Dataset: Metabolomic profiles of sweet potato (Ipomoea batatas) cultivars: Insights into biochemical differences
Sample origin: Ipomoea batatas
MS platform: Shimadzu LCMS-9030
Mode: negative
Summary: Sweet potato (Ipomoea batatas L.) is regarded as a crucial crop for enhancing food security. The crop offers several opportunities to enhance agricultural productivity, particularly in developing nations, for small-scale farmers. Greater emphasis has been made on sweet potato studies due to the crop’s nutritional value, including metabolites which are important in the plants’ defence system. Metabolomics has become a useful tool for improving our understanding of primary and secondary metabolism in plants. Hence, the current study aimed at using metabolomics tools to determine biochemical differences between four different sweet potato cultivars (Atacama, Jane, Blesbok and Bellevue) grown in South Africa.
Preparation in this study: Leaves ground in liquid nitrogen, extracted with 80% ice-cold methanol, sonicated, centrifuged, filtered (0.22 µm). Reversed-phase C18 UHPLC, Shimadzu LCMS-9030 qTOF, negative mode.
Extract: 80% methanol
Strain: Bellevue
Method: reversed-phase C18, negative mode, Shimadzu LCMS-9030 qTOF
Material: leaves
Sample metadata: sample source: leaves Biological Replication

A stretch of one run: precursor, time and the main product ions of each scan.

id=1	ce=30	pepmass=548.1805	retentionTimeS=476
MZ | Intensity
110.9846 | 0.11
164.9047 | 0.31
165.9050 | 0.15
167.0111 | 0.13
178.8838 | 0.25
178.9173 | 0.11
179.8847 | 0.14
193.9078 | 0.28
194.9116 | 0.31
195.9151 | 0.10
210.9112 | 0.14
211.9115 | 0.07
249.9326 | 0.09
250.9369 | 0.10
267.9399 | 0.15
268.9451 | 0.07
379.2862 | 0.18
380.2896 | 1.00
424.1056 | 0.07
512.1616 | 0.08
530.1716 | 0.07
548.1808 | 0.25

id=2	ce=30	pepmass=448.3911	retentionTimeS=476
MZ | Intensity
279.2333 | 0.23
280.2366 | 1.00

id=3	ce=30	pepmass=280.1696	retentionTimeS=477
MZ | Intensity
280.2382 | 1.00

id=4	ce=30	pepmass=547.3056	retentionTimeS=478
MZ | Intensity
110.9848 | 0.05
163.8968 | 0.04
164.9048 | 0.23
164.9959 | 0.03
167.0113 | 0.12
178.8840 | 0.23
178.9212 | 0.08
193.9079 | 0.24
194.9155 | 0.15
210.9108 | 0.11
249.9346 | 0.07
250.9419 | 0.08
252.9213 | 0.04
266.9383 | 0.07
267.9453 | 0.06
279.2322 | 0.05
347.2599 | 0.07
379.2861 | 1.00
379.4105 | 0.03
499.1571 | 0.04
511.1555 | 0.05
529.1688 | 0.05

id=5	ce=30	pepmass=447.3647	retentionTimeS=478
MZ | Intensity
185.0220 | 0.03
279.2334 | 1.00
279.3027 | 0.02

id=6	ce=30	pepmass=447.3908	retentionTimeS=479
MZ | Intensity
185.0219 | 0.03
279.2334 | 1.00

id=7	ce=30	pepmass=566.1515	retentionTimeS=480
MZ | Intensity
163.8974 | 0.17
164.9036 | 0.06
177.9129 | 0.36
193.9085 | 1.00
194.9143 | 0.11
235.9189 | 0.12
249.9357 | 0.18
279.2336 | 0.11
280.2300 | 0.06
281.2430 | 0.04
358.9157 | 0.02
427.1289 | 0.05
441.1531 | 0.07
447.2475 | 0.05
473.0995 | 0.07
530.1754 | 0.48

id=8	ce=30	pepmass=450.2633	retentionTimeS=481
MZ | Intensity
279.2329 | 0.32
280.2374 | 1.00
281.2391 | 0.53
282.2422 | 0.92
315.8551 | 0.06
447.2477 | 0.12

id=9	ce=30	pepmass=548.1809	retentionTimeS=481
MZ | Intensity
110.9850 | 0.09
163.8961 | 0.06
164.9043 | 0.23
165.9062 | 0.08
167.0121 | 0.16
178.8848 | 0.25
178.9188 | 0.07
179.8849 | 0.14
193.9079 | 0.27
194.9111 | 0.36
195.9163 | 0.07
210.9086 | 0.14
250.9413 | 0.12
267.9430 | 0.09
348.2626 | 0.08
379.2863 | 0.12
380.1610 | 0.08
380.2890 | 1.00
500.1584 | 0.07
512.1575 | 0.09
530.1655 | 0.08
548.1800 | 0.26

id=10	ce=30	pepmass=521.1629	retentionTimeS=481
MZ | Intensity
116.9284 | 0.22
163.8972 | 0.14
164.9055 | 0.85
178.8843 | 0.60
178.9205 | 0.36
180.8988 | 0.13
193.9080 | 1.00
194.9153 | 0.45
196.8926 | 0.13
204.9397 | 0.13
206.9153 | 0.29
210.9091 | 0.26
236.9265 | 0.29
249.9347 | 0.20
250.9421 | 0.69
252.9204 | 0.15
266.9367 | 0.46
267.9446 | 0.20
347.9720 | 0.13
353.1459 | 0.19
447.2526 | 0.18
521.1613 | 0.36

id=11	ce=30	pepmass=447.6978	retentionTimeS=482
MZ | Intensity
167.0114 | 0.03
185.0226 | 0.03
279.2332 | 1.00
279.3383 | 0.05
280.2362 | 0.48

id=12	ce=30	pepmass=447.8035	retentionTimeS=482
MZ | Intensity
185.0222 | 0.02
279.2334 | 0.25
280.2367 | 1.00
280.3387 | 0.03
280.3519 | 0.02

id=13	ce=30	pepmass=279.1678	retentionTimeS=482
MZ | Intensity
243.0906 | 1.00

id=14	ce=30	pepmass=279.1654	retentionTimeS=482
MZ | Intensity
279.2324 | 1.00

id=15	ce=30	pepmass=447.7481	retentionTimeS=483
MZ | Intensity
167.0110 | 0.04
185.0229 | 0.02
279.2333 | 0.34
280.2366 | 1.00
280.3288 | 0.02
280.3430 | 0.02

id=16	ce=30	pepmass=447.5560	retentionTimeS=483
MZ | Intensity
110.9849 | 0.02
167.0113 | 0.04
185.0220 | 0.02
279.2333 | 1.00

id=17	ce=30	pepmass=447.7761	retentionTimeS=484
MZ | Intensity
167.0116 | 0.04
185.0219 | 0.02
279.2333 | 0.26
280.2365 | 1.00
280.3454 | 0.04

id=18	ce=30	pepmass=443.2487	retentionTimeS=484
MZ | Intensity
359.1545 | 1.00
427.2181 | 0.51

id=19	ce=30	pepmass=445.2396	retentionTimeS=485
MZ | Intensity
185.0214 | 0.07
277.2177 | 1.00
278.3325 | 0.04
360.1547 | 0.10
361.1531 | 0.60
429.2155 | 0.30

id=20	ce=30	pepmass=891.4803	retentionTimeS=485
MZ | Intensity
167.0139 | 0.03
185.0220 | 0.33
253.2163 | 0.22
279.2325 | 0.55
421.2365 | 0.60
439.8086 | 0.03
447.2526 | 1.00
891.4805 | 0.66

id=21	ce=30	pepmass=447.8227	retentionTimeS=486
MZ | Intensity
110.9851 | 0.02
167.0115 | 0.05
279.2332 | 0.24
280.2368 | 1.00
280.3395 | 0.02
280.3512 | 0.02

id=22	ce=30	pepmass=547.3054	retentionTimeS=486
MZ | Intensity
100.9336 | 0.09
110.9850 | 0.11
163.8973 | 0.12
164.9049 | 0.86
167.0109 | 0.20
178.8851 | 0.27
178.9208 | 0.21
193.9077 | 0.93
194.9154 | 0.60
206.9149 | 0.09
210.9116 | 0.14
236.9259 | 0.10
248.9267 | 0.10
249.9338 | 0.16
250.9424 | 0.18
252.9200 | 0.08
266.9377 | 0.17
379.1578 | 0.12
379.2860 | 1.00
499.1587 | 0.10
511.1579 | 0.15
529.1675 | 0.13

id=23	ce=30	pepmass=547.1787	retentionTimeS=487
MZ | Intensity
100.9330 | 0.09
110.9846 | 0.22
154.9446 | 0.11
163.8965 | 0.12
164.9049 | 1.00
167.0113 | 0.19
178.8845 | 0.24
178.9204 | 0.23
193.9077 | 0.92
194.9154 | 0.65
210.9110 | 0.10
248.9245 | 0.11
249.9339 | 0.18
250.9415 | 0.22
266.9369 | 0.14
279.2334 | 0.13
379.1602 | 0.09
379.2861 | 0.77
499.1570 | 0.10
511.1584 | 0.14
529.1664 | 0.15
547.1789 | 0.35

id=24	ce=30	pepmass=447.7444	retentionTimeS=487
MZ | Intensity
110.9850 | 0.03
167.0117 | 0.07
279.2332 | 0.38
280.2367 | 1.00
280.3338 | 0.04

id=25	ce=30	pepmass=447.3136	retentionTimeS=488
MZ | Intensity
110.9851 | 0.03
167.0114 | 0.07
185.0220 | 0.02
279.2334 | 1.00

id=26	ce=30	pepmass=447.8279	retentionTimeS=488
MZ | Intensity
167.0113 | 0.06
185.0221 | 0.02
279.2333 | 0.24
280.2367 | 1.00
280.3234 | 0.02
280.3503 | 0.02

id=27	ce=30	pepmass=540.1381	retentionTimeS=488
MZ | Intensity
155.9496 | 0.12
177.9129 | 0.39
178.9244 | 0.23
193.9073 | 0.64
249.9349 | 1.00
250.9410 | 0.47
267.9448 | 0.31
382.0097 | 0.07
415.1360 | 0.32
504.1577 | 0.84

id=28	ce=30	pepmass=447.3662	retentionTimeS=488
MZ | Intensity
110.9848 | 0.03
167.0112 | 0.07
185.0219 | 0.02
279.2334 | 1.00

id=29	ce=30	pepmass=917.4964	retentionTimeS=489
MZ | Intensity
279.2332 | 0.43
293.9563 | 0.02
447.2531 | 1.00
447.3381 | 0.03
917.4955 | 0.45

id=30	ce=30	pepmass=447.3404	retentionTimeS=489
MZ | Intensity
110.9848 | 0.03
167.0114 | 0.06
279.2334 | 1.00
